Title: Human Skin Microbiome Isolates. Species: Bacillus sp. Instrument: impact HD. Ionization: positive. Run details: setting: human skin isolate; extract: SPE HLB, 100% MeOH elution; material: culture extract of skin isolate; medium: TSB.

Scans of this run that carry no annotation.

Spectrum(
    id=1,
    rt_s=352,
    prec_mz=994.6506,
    ms2={86.0687: 20, 227.1601: 39, 310.1917: 38, 328.1781: 39, 423.2801: 30, 441.2717: 49, 554.3751: 44, 685.4503: 100, 686.4549: 37, 994.6483: 75}
)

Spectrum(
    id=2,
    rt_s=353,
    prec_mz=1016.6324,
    ms2={173.0018: 1, 407.0679: 1, 519.2551: 1, 685.4606: 1, 707.4576: 1, 903.5562: 1, 1016.6326: 100}
)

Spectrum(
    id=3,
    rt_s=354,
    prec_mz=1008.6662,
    ms2={227.1603: 22, 324.2074: 25, 437.2954: 21, 441.2656: 44, 455.3048: 26, 568.3937: 33, 667.4548: 19, 685.4500: 100, 686.4548: 39, 1008.6658: 88}
)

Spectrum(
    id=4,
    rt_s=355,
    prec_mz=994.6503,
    ms2={328.1782: 27, 360.2030: 26, 441.2752: 31, 554.3703: 25, 657.4164: 50, 658.4182: 25, 671.4333: 27, 685.4511: 63, 881.5649: 25, 994.6497: 100}
)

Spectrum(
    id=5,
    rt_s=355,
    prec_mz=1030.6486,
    ms2={707.4308: 1, 786.4674: 1, 917.5577: 1, 1030.6481: 100}
)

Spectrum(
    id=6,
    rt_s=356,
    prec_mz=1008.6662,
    ms2={227.1605: 28, 324.2073: 27, 328.1773: 22, 437.2960: 24, 441.2660: 45, 455.3056: 32, 568.3942: 33, 685.4506: 100, 686.4537: 39, 1008.6664: 91}
)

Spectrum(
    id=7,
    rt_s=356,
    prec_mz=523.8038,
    ms2={86.0697: 11, 352.7108: 10, 362.1956: 20, 365.7177: 17, 401.7117: 26, 402.2120: 17, 467.2626: 45, 467.7618: 33, 468.2601: 12, 523.8042: 100}
)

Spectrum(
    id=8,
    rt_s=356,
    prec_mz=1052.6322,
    ms2={441.2684: 4, 592.3870: 3, 685.4545: 7, 1030.6520: 7, 1031.6471: 4, 1032.6467: 3, 1034.6241: 8, 1035.6189: 6, 1050.6770: 4, 1052.6307: 100}
)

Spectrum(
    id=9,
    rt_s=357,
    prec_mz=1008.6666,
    ms2={227.1605: 32, 324.2074: 29, 328.1774: 24, 437.2956: 28, 441.2657: 52, 455.3058: 36, 568.3936: 35, 685.4509: 100, 686.4541: 39, 1008.6667: 90}
)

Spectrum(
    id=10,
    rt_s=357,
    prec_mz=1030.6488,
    ms2={707.4307: 1, 1030.6478: 100}
)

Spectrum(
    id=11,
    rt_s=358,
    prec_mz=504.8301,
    ms2={86.0687: 28, 199.1628: 34, 201.1048: 39, 227.1602: 45, 328.1775: 38, 342.2144: 28, 441.2652: 23, 501.3726: 54, 502.3758: 100, 503.3076: 89}
)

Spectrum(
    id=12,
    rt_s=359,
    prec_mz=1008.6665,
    ms2={227.1601: 40, 324.2071: 32, 328.1774: 27, 437.2961: 28, 441.2656: 51, 455.3060: 40, 568.3933: 38, 685.4504: 100, 686.4533: 41, 1008.6650: 90}
)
